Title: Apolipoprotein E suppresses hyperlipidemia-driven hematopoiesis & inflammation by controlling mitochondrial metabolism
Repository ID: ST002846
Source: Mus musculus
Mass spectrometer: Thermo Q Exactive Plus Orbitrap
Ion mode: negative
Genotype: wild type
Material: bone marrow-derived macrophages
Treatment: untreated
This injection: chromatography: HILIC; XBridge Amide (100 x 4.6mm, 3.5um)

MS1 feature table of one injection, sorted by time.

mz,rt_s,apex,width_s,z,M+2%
177.041,752,4.1e5,7,-,-
245.067,752,3.8e5,5,-,-
175.061,752,2.9e5,7,-,-
145.015,752,2.7e5,7,-,-
247.082,752,2.7e5,5,-,-
215.056,752,2.4e5,5,-,-
103.004,752,2.4e5,24,-,-
125.025,752,1.4e5,20,-,-
308.099,752,1.4e5,10,-,-
396.115,752,9.9e4,14,-,-
149.009,753,1.4e6,15,-,-
251.020,753,1.0e6,7,1,-
187.025,753,5.8e5,14,-,-
273.038,753,5.6e5,12,-,-
135.895,753,4.5e5,10,-,-
239.023,753,2.8e5,9,-,-
60.993,753,2.3e5,17,-,-
96.860,753,1.9e5,10,-,-
282.949,753,1.8e5,15,-,-
179.020,753,1.6e5,17,-,-
137.892,753,1.6e5,12,-,-
272.883,753,1.3e5,12,-,-
218.039,753,1.2e5,15,-,-
215.020,753,1.2e5,12,-,-
225.004,753,1.1e5,7,-,-
163.040,753,1.1e5,9,-,-
96.955,753,1.0e5,14,-,-
298.922,753,1.0e5,15,-,-
322.044,753,9.3e4,9,-,-
207.015,753,7.3e4,10,-,-
176.901,753,7.1e4,12,-,-
168.991,753,6.3e4,10,-,-
235.025,753,5.4e4,10,-,-
136.892,755,1.2e6,14,-,-
200.945,755,1.1e6,14,-,-
270.926,755,7.4e5,10,-,-
330.893,755,6.8e5,7,-,-
176.934,755,4.2e5,8,-,-
175.937,755,4.0e5,8,-,-
260.874,755,3.2e5,12,-,-
154.919,755,3.2e5,14,-,-
143.072,755,3.2e5,14,-,-
253.915,755,3.1e5,7,-,-
348.903,755,2.4e5,7,-,-
158.939,755,2.2e5,56,-,-
132.900,755,1.9e5,10,-,-
312.973,755,1.6e5,7,-,-
260.966,755,1.4e5,14,-,-
358.841,755,1.1e5,9,-,-
300.050,755,1.0e5,15,-,-
408.870,755,1.0e5,7,-,-
285.011,755,1.0e5,7,-,-
371.007,755,8.9e4,26,-,-
317.019,755,8.4e4,7,-,-
249.026,755,6.4e4,10,-,-
290.088,755,6.3e4,14,-,-
155.007,755,6.2e4,59,-,-
254.950,755,6.1e4,7,-,-
202.941,755,5.3e4,12,-,-
238.892,757,7.3e5,10,-,-
196.931,757,5.5e5,7,-,-
98.964,757,5.4e5,10,-,-
195.927,757,5.3e5,7,-,-
97.959,757,4.9e5,10,-,-
96.963,757,4.6e5,10,-,-
232.884,757,4.2e5,10,-,-
254.911,757,4.1e5,7,-,-
176.917,757,3.7e5,7,-,-
96.762,757,3.1e5,10,-,-
336.859,757,2.9e5,7,-,-
218.905,757,2.3e5,10,-,-
96.986,757,2.2e5,12,-,-
314.877,757,1.8e5,7,-,-
294.962,757,1.8e5,7,-,-
254.865,757,1.5e5,8,-,-
96.949,757,1.5e5,7,-,-
276.848,757,1.5e5,9,-,-
312.882,757,1.4e5,7,-,-
96.965,757,1.3e5,7,-,-
156.916,757,1.1e5,10,-,-
122.025,757,1.0e5,73,-,-
320.988,757,8.9e4,7,-,-
96.964,759,4.2e5,8,-,-
216.919,759,2.5e5,15,-,-
133.053,759,1.9e5,325,-,-
97.159,759,1.8e5,8,-,-
96.994,759,1.7e5,10,-,-
96.934,759,1.6e5,14,-,-
168.043,759,1.3e5,17,-,-
176.942,759,9.4e4,7,-,-
256.998,759,8.2e4,7,-,-
304.032,759,7.3e4,7,-,-
156.927,759,5.2e4,7,-,-
307.996,760,9.7e5,8,-,-
118.999,760,4.8e5,15,-,-
287.008,760,3.9e5,5,-,-
116.983,760,3.3e5,10,-,-
389.051,760,1.6e5,8,-,-
243.015,760,1.6e5,8,-,-
449.928,760,9.2e4,7,-,-
